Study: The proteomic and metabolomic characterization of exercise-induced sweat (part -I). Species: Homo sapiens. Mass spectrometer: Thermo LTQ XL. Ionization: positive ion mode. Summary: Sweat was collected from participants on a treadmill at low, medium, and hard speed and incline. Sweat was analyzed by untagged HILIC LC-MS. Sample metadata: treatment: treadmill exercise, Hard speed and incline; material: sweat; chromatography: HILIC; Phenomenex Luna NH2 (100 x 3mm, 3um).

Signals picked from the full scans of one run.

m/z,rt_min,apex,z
86.096,6.63,1.4e5,-
75.100,6.65,1.8e5,-
124.087,6.67,1.5e5,-
249.108,6.68,1.5e5,-
72.081,6.72,1.5e5,-
186.864,6.75,1.7e5,-
139.119,6.75,1.4e5,-
205.081,6.80,2.6e5,-
139.119,6.81,1.5e5,-
235.093,6.83,1.8e5,-
86.096,6.88,1.5e5,-
139.119,6.90,1.4e5,-
139.119,6.92,1.5e5,-
102.127,6.98,1.6e5,-
75.100,6.99,1.9e5,-
72.081,7.04,1.8e5,-
86.096,7.07,1.9e5,-
260.070,7.07,1.6e5,-
186.870,7.09,1.7e5,-
72.081,7.09,1.4e5,-
195.122,7.12,3.3e5,-
186.880,7.12,1.7e5,-
72.080,7.15,1.4e5,-
90.091,7.15,2.1e5,-
124.086,7.17,1.4e5,-
184.122,7.21,2.9e5,-
369.249,7.21,1.6e5,-
185.127,7.21,7.5e6,-
175.119,7.21,4.6e6,1
249.045,7.21,1.2e6,-
75.100,7.23,1.5e5,-
186.879,7.25,2.1e5,-
86.096,7.27,1.6e5,-
139.119,7.30,1.5e5,-
75.099,7.31,2.0e5,-
86.096,7.34,1.6e5,-
185.127,7.35,4.9e5,-
137.103,7.35,6.0e5,-
155.127,7.36,7.7e6,-
147.112,7.36,4.6e6,1
130.086,7.36,5.3e5,-
154.124,7.36,2.3e5,-
139.119,7.38,2.1e5,-
72.081,7.38,1.5e5,-
124.087,7.41,1.4e5,-
186.878,7.41,1.9e5,-
84.080,7.42,1.5e5,-
133.097,7.42,8.8e6,1
115.086,7.42,1.6e6,-
116.070,7.42,1.4e6,-
285.119,7.42,2.7e5,-
156.077,7.42,2.4e5,-
70.065,7.42,2.2e5,-
72.081,7.47,1.5e5,-
72.081,7.52,1.5e5,-
86.096,7.53,1.9e5,-
139.119,7.56,1.6e5,-
86.096,7.58,1.8e5,-
186.878,7.58,2.1e5,-
72.081,7.58,2.0e5,-
124.086,7.60,1.8e5,-
75.100,7.60,1.7e5,-
186.884,7.61,1.5e5,-
133.097,7.65,2.1e5,-
86.096,7.65,1.6e5,-
72.080,7.67,1.6e5,-
186.868,7.67,2.1e5,-
73.076,7.71,1.5e5,-
186.880,7.72,2.4e5,-
90.091,7.73,1.7e5,-
124.086,7.73,1.4e5,-
72.081,7.74,1.5e5,-
186.869,7.77,1.7e5,-
86.096,7.79,2.0e5,-
124.086,7.79,1.5e5,-
72.080,7.80,1.4e5,-
186.876,7.84,2.0e5,-
72.080,7.90,1.5e5,-
195.122,7.90,3.4e5,-
186.869,7.92,2.0e5,-
75.100,7.94,1.8e5,-
116.070,7.97,2.3e5,-
124.087,7.99,1.4e5,-
72.081,8.01,1.5e5,-
72.081,8.05,1.7e5,-
86.096,8.07,1.9e5,-
87.091,8.07,2.1e5,-
186.879,8.09,1.6e5,-
186.867,8.10,2.3e5,-
124.087,8.10,1.6e5,-
90.091,8.14,2.1e5,-
186.876,8.15,1.8e5,-
186.872,8.19,2.1e5,-
110.009,8.22,1.6e5,-
151.035,8.23,1.2e6,1
86.096,8.25,2.2e5,-
153.033,8.25,1.7e5,-
75.100,8.27,1.9e5,-
87.091,8.28,2.1e5,-
72.081,8.33,1.4e5,-
115.086,8.37,1.5e5,-
139.119,8.38,1.7e5,-
115.086,8.40,1.9e5,-
90.091,8.43,1.8e5,-
72.080,8.43,1.6e5,-
186.867,8.50,1.9e5,-
115.086,8.51,2.1e5,-
186.851,8.51,1.7e5,-
86.096,8.53,2.0e5,-
186.871,8.56,1.8e5,-
139.118,8.64,1.5e5,-
86.096,8.68,1.6e5,-
115.086,8.69,1.7e5,-
115.087,8.77,1.5e5,-
86.096,8.78,1.7e5,-
186.875,8.78,2.3e5,-
75.100,8.79,1.8e5,-
73.076,8.81,1.4e5,-
74.096,8.85,3.9e6,-
86.096,8.86,2.3e5,-
87.091,8.91,2.4e5,-
186.878,8.95,1.9e5,-
139.119,8.98,1.9e5,-
90.055,8.98,3.8e5,-
186.883,8.99,2.1e5,-
186.892,9.02,1.6e5,-
186.864,9.03,1.6e5,-
72.081,9.09,1.8e5,-
73.076,9.09,1.4e5,-
90.091,9.09,1.9e5,-
186.870,9.10,2.1e5,-
86.096,9.12,1.7e5,-
72.081,9.15,1.4e5,-
90.091,9.15,1.5e5,-
75.100,9.17,1.8e5,-
73.076,9.18,1.6e5,-
186.889,9.21,2.1e5,-
90.091,9.22,1.4e5,-
75.100,9.25,2.0e5,-
186.880,9.27,2.1e5,-
124.087,9.29,1.3e5,-
75.099,9.30,1.5e5,-
86.096,9.31,2.4e5,-
87.091,9.37,2.2e5,-
87.091,9.43,2.2e5,-
72.080,9.45,1.6e5,-
186.868,9.46,1.8e5,-
186.880,9.50,2.2e5,-
90.091,9.50,1.6e5,-
75.100,9.50,2.1e5,-
75.100,9.57,1.8e5,-
166.086,9.61,1.6e5,-
166.086,9.63,1.6e5,-
90.091,9.64,1.6e5,-
115.086,9.64,1.4e5,-
139.119,9.64,1.4e5,-
75.099,9.71,2.3e5,-
186.877,9.72,2.5e5,-
87.092,9.78,2.5e5,-
186.876,9.78,1.8e5,-
86.096,9.78,2.3e5,-
100.112,9.82,1.0e6,-
88.075,9.83,5.1e5,-
186.882,9.84,2.0e5,-
72.081,9.85,1.5e5,-
186.873,9.87,2.1e5,-
186.869,9.89,2.4e5,-
86.096,9.90,2.1e5,-
72.081,9.90,1.8e5,-
186.897,9.91,1.8e5,-
90.091,9.93,2.0e5,-
186.882,9.95,2.5e5,-
73.076,9.98,1.4e5,-
139.118,9.99,1.6e5,-
90.091,9.99,1.5e5,-
102.127,10.01,1.5e5,-
87.091,10.01,2.2e5,-
74.060,10.03,3.3e5,-
87.091,10.03,1.4e5,-
73.076,10.04,1.5e5,-
72.081,10.08,1.4e5,-
87.092,10.09,1.9e5,-
87.091,10.16,2.2e5,-
102.128,10.18,1.6e5,-
86.096,10.20,2.4e5,-
90.091,10.21,1.5e5,-
75.100,10.23,2.2e5,-
186.874,10.29,2.0e5,-
87.091,10.30,1.7e5,-
86.096,10.30,1.7e5,-
102.127,10.33,1.8e5,-
72.081,10.33,1.7e5,-
186.885,10.36,2.3e5,-
75.099,10.39,1.9e5,-
102.127,10.42,1.5e5,-
86.096,10.43,2.2e5,-
87.091,10.43,1.7e5,-
83.060,10.50,1.7e5,-
75.099,10.51,2.0e5,-
186.853,10.53,1.5e5,-
186.870,10.53,2.4e5,-
75.099,10.57,1.4e5,-
83.060,10.65,1.5e5,-
132.102,10.67,2.2e6,-
115.086,10.67,4.9e5,-
86.096,10.67,3.1e5,-
150.058,10.67,3.1e5,-
185.022,10.68,2.1e5,-
61.039,10.68,2.8e5,-
102.034,10.68,2.4e5,-
133.105,10.69,1.6e5,-
213.018,10.70,4.3e5,-
171.991,10.70,3.1e5,-
168.016,10.70,4.3e5,-
166.086,10.70,3.9e5,-
90.055,10.71,1.3e6,-
116.070,10.71,9.7e5,-
167.012,10.71,7.4e6,-
139.119,10.71,4.1e5,-
125.986,10.72,2.7e6,-
195.122,10.72,1.8e5,-
83.060,10.72,1.4e5,-
255.944,10.73,5.9e5,-
84.959,10.76,2.1e5,-
150.058,10.81,2.0e5,-
124.100,10.81,1.6e5,-
186.891,10.82,2.1e5,-
171.992,10.88,1.7e5,-
166.086,10.89,2.0e5,-
195.122,10.91,2.2e5,-
83.060,10.93,1.4e5,-
171.991,10.93,1.8e5,-
102.127,10.93,1.7e5,-
195.122,10.95,2.2e5,-
213.018,10.95,1.7e5,-
139.119,10.97,2.1e5,-
61.039,10.97,1.9e5,-
195.123,10.98,2.0e5,-
86.096,11.00,2.2e5,-
186.882,11.01,2.3e5,-
168.016,11.01,1.5e5,-
72.081,11.02,1.7e5,-
74.060,11.02,2.6e5,-
61.039,11.03,2.2e5,-
102.127,11.06,1.7e5,-
195.123,11.07,2.6e5,-
61.039,11.10,2.8e5,-
83.060,11.10,1.6e5,-
186.874,11.11,2.3e5,-
115.086,11.11,2.5e5,-
70.065,11.18,1.5e5,-
61.039,11.22,1.9e5,-
86.096,11.24,2.5e5,-
139.119,11.24,2.9e5,-
171.149,11.31,1.4e5,-
86.096,11.32,2.8e5,-
83.060,11.34,2.0e5,-
195.122,11.36,1.9e5,-
83.060,11.41,1.7e5,-
86.096,11.42,2.0e5,-
74.060,11.42,2.2e5,-
186.865,11.42,2.1e5,-
70.065,11.45,1.7e5,-
195.123,11.47,2.0e5,-
186.873,11.49,2.3e5,-
139.119,11.49,2.4e5,-
195.122,11.51,2.5e5,-
60.057,11.51,5.7e5,-
74.060,11.52,2.4e5,-
86.096,11.58,2.3e5,-
171.149,11.58,1.7e5,-
70.065,11.58,1.8e5,-
166.086,11.59,2.4e5,-
74.060,11.60,2.3e5,-
86.096,11.65,2.0e5,-
166.086,11.67,1.7e5,-
171.149,11.68,1.4e5,-
166.086,11.72,2.0e5,-
86.096,11.73,2.5e5,-
83.060,11.75,1.7e5,-
83.060,11.82,1.6e5,-
186.883,11.83,2.8e5,-
167.013,11.84,1.9e5,-
83.060,11.85,1.8e5,-
195.123,11.86,1.7e5,-
122.085,11.88,1.5e5,-
70.065,11.88,1.5e5,-
118.086,11.89,9.2e5,-
186.870,11.89,2.5e5,-
90.055,11.91,1.9e6,-
132.102,11.91,2.4e6,-
76.039,11.91,6.9e5,-
166.086,11.93,4.6e5,-
186.891,11.93,2.1e5,-
139.119,11.94,3.5e5,-
171.150,11.95,1.8e5,-
195.122,11.96,2.0e5,-
83.060,11.97,1.7e5,-
150.058,11.97,3.2e5,-
86.096,11.97,3.1e5,-
186.862,11.99,2.2e5,-
120.065,12.00,2.5e5,-
116.070,12.00,1.2e6,-
186.869,12.10,2.4e5,-
195.121,12.14,2.2e5,-
166.086,12.19,2.5e5,-
122.085,12.22,1.5e5,-
186.878,12.23,2.2e5,-
139.119,12.24,1.9e5,-
186.870,12.25,2.6e5,-
195.122,12.25,2.3e5,-
166.086,12.26,2.3e5,-
70.065,12.27,2.0e5,-
75.099,12.28,1.5e5,-
166.086,12.29,1.7e5,-
75.100,12.36,1.7e5,-
87.091,12.36,1.5e5,-
70.065,12.36,1.4e5,-
186.869,12.37,2.1e5,-
70.065,12.40,1.7e5,-
87.092,12.41,1.7e5,-
76.039,12.42,2.0e5,-
166.086,12.43,2.2e5,-
73.076,12.44,1.7e5,-
86.096,12.46,2.7e5,-
139.119,12.46,1.6e5,-
75.100,12.47,1.6e5,-
186.886,12.49,2.0e5,-
76.039,12.50,1.6e5,-
186.888,12.51,2.2e5,-
166.086,12.52,1.8e5,-
70.065,12.52,1.8e5,-
74.060,12.55,3.2e5,-
70.065,12.58,1.8e5,-
75.100,12.60,1.7e5,-
86.096,12.63,2.1e5,-
75.100,12.65,2.0e5,-
72.081,12.69,1.9e5,-
70.065,12.69,1.6e5,-
102.127,12.70,1.7e5,-
90.091,12.71,2.1e5,-
105.042,12.72,1.7e5,-
195.122,12.73,2.9e5,-
166.086,12.75,1.5e5,-
102.127,12.77,1.7e5,-
79.990,12.78,1.7e5,-
186.872,12.80,2.2e5,-
90.091,12.80,1.5e5,-
186.862,12.82,2.1e5,-
79.989,12.84,1.7e5,-
102.127,12.86,1.5e5,-
75.100,12.86,2.2e5,-
90.091,12.87,1.8e5,-
86.096,12.87,1.8e5,-
124.087,12.91,1.4e5,-
105.042,12.91,1.8e5,-
186.873,12.92,1.9e5,-
70.065,12.96,1.4e5,-
90.091,13.02,1.4e5,-
72.081,13.03,1.7e5,-
75.100,13.06,1.7e5,-
83.060,13.07,1.6e5,-
186.870,13.10,2.1e5,-
87.091,13.10,1.7e5,-
90.091,13.10,1.5e5,-
105.042,13.12,1.7e5,-
79.989,13.16,1.4e5,-
186.874,13.16,1.9e5,-
124.086,13.16,1.7e5,-
102.127,13.17,1.5e5,-
83.060,13.17,1.4e5,-
105.042,13.22,1.4e5,-
86.096,13.23,2.3e5,-
124.087,13.26,1.9e5,-
79.990,13.26,2.0e5,-
86.096,13.26,1.9e5,-
75.100,13.27,1.4e5,-
87.092,13.31,1.7e5,-
86.096,13.33,1.5e5,-
105.042,13.35,1.7e5,-
75.100,13.37,1.8e5,-
79.989,13.42,1.8e5,-
86.096,13.43,1.7e5,-
70.065,13.44,1.5e5,-
79.990,13.48,1.8e5,-
90.091,13.50,1.6e5,-
87.092,13.55,1.8e5,-
186.887,13.62,1.7e5,-
70.065,13.62,1.5e5,-
75.100,13.63,1.6e5,-
116.070,13.65,2.3e5,-
105.042,13.65,1.7e5,-
90.091,13.68,1.9e5,-
105.042,13.73,1.5e5,-
186.879,13.74,1.7e5,-
217.104,13.75,1.8e5,-
73.076,13.76,1.4e5,-
86.096,13.77,1.6e5,-
186.872,13.82,1.4e5,-
86.096,13.84,1.6e5,-
